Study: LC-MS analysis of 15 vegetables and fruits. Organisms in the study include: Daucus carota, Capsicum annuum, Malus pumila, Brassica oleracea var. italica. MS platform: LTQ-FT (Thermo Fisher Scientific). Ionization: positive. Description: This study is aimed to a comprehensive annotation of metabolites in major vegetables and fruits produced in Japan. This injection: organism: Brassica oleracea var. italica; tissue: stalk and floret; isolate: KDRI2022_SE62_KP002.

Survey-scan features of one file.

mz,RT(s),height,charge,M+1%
751.248,814,2.9e5,1,34
242.078,814,2.6e5,-,-
825.250,814,2.2e5,1,31
1073.340,814,2.1e5,1,51
619.208,814,1.6e5,-,-
913.301,817,1.5e6,1,40
649.218,817,5.5e5,1,27
667.228,817,4.2e5,1,24
781.257,817,3.2e5,1,34
663.197,817,2.6e5,1,24
487.165,817,1.7e5,-,-
325.112,819,1.7e5,-,-
501.144,819,1.3e5,-,-
255.097,822,6.6e5,1,11
647.206,822,3.2e5,1,27
571.233,822,1.7e5,-,-
484.116,822,1.4e5,-,-
929.298,824,2.9e5,-,-
272.087,824,2.3e5,-,-
779.241,824,2.2e5,1,33
624.234,827,1.5e6,1,25
645.163,827,8.9e5,1,23
946.324,827,8.8e5,1,37
911.286,827,5.0e5,1,38
967.252,827,4.5e5,1,42
360.095,827,4.3e5,-,-
1065.340,827,2.0e5,-,-
665.213,827,1.8e5,-,-
830.259,827,1.5e5,-,-
758.239,827,1.4e5,-,-
742.243,830,1.7e6,-,-
607.207,830,1.1e6,1,26
589.197,830,8.2e5,1,26
309.129,830,5.0e5,-,-
696.255,830,2.0e5,-,-
295.102,830,1.8e5,-,-
427.144,830,1.7e5,-,-
1230.436,830,1.6e5,-,-
265.092,830,1.5e5,-,-
193.070,830,1.4e5,-,-
256.081,833,2.6e5,-,-
722.272,833,1.6e5,-,-
677.020,837,4.5e5,-,-
614.738,837,3.5e5,-,-
675.749,837,3.1e5,-,-
1150.422,837,2.8e5,-,-
843.094,837,2.5e5,-,-
314.089,837,2.5e5,-,-
962.241,837,2.1e5,-,-
664.117,837,1.7e5,-,-
615.791,837,1.4e5,-,-
555.133,840,1.5e7,1,23
613.158,840,1.9e6,1,27
673.216,840,1.5e6,-,-
358.098,840,8.3e5,-,-
507.131,840,5.7e5,-,-
856.329,840,5.0e5,-,-
1002.202,840,4.6e5,-,-
308.091,840,3.5e5,-,-
762.266,840,2.0e5,-,-
745.137,840,1.9e5,-,-
671.963,840,1.7e5,-,-
610.564,840,1.6e5,-,-
263.142,844,1.2e6,-,-
438.055,844,7.3e5,-,-
268.104,844,3.9e5,-,-
593.089,844,1.4e5,-,-
307.083,848,3.0e5,2,27
146.063,848,1.9e5,-,-
476.010,848,1.6e5,-,-
460.202,860,1.4e5,-,-
150.058,887,1.8e5,-,-
230.990,913,3.6e5,1,6
210.060,918,4.4e5,1,7
438.979,918,3.3e5,1,15
310.113,918,2.8e5,1,12
409.018,918,1.9e5,-,-
631.006,923,2.3e5,1,22
193.034,927,1.8e5,-,-
259.092,1086,2.9e5,1,11
624.233,1110,1.3e5,-,-
788.279,1198,8.2e5,1,35
624.233,1198,2.7e5,-,-
1112.384,1207,2.8e5,1,44
948.336,1207,1.7e5,1,39
913.299,1207,1.5e5,-,-
1110.371,1212,3.2e5,1,48
946.321,1212,2.5e5,1,40
449.121,1212,1.8e5,-,-
348.070,1216,2.5e5,-,-
607.207,1216,2.3e5,1,22
619.128,1221,3.0e6,1,28
438.055,1221,2.2e6,-,-
455.081,1221,3.9e5,-,-
308.090,1221,3.8e5,-,-
571.125,1221,2.1e5,1,21
800.201,1224,1.9e5,1,28
374.107,1228,1.7e6,1,17
193.034,1228,2.2e5,-,-
210.060,1228,1.6e5,-,-
